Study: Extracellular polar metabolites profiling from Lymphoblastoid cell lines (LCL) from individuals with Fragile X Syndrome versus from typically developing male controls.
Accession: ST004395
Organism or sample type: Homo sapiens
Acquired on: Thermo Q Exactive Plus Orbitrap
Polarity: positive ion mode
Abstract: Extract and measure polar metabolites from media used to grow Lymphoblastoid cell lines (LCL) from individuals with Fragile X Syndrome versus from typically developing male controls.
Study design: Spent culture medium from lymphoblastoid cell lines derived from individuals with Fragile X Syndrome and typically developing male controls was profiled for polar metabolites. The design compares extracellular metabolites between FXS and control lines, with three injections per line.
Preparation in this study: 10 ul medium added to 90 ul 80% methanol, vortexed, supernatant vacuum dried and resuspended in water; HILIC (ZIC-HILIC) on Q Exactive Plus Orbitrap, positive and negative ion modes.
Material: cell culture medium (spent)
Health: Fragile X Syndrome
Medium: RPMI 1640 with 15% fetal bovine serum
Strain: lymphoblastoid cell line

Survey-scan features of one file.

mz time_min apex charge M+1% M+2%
441.227 11.56 2.5e4 - - -
156.987 11.56 2.2e4 - - -
303.134 11.56 2.1e4 - - -
116.084 11.58 8.9e4 - - -
344.184 11.58 7.9e4 - - -
138.052 11.58 6.1e4 - - -
287.168 11.58 6.1e4 - - -
451.091 11.58 5.6e4 - - -
116.077 11.58 5.0e4 - - -
137.068 11.58 4.8e4 - - -
169.017 11.58 4.5e4 - - -
394.996 11.58 4.2e4 - - -
293.106 11.58 4.2e4 - - -
116.031 11.58 3.7e4 - - -
485.204 11.58 3.3e4 - - -
416.978 11.58 3.2e4 - - -
331.132 11.61 2.0e5 1 11 -
116.067 11.61 1.8e5 - - -
133.093 11.61 1.6e5 - - -
186.076 11.61 6.4e4 - - -
463.047 11.61 5.5e4 - - -
497.159 11.61 4.7e4 - - -
371.124 11.61 3.3e4 - - -
175.066 11.61 3.0e4 - - -
98.080 11.63 4.1e4 - - -
256.081 11.63 4.0e4 - - -
234.185 11.63 3.3e4 - - -
131.082 11.63 2.7e4 - - -
230.102 11.63 2.5e4 - - -
155.047 11.63 2.3e4 - - -
110.097 11.63 2.2e4 - - -
137.025 11.63 2.1e4 - - -
126.075 11.63 2.0e4 - - -
308.975 11.66 4.8e4 - - -
253.043 11.66 3.8e4 - - -
261.121 11.66 3.2e4 - - -
230.007 11.66 2.6e4 - - -
309.973 11.68 3.2e4 - - -
137.071 11.68 3.1e4 - - -
158.081 11.68 3.0e4 - - -
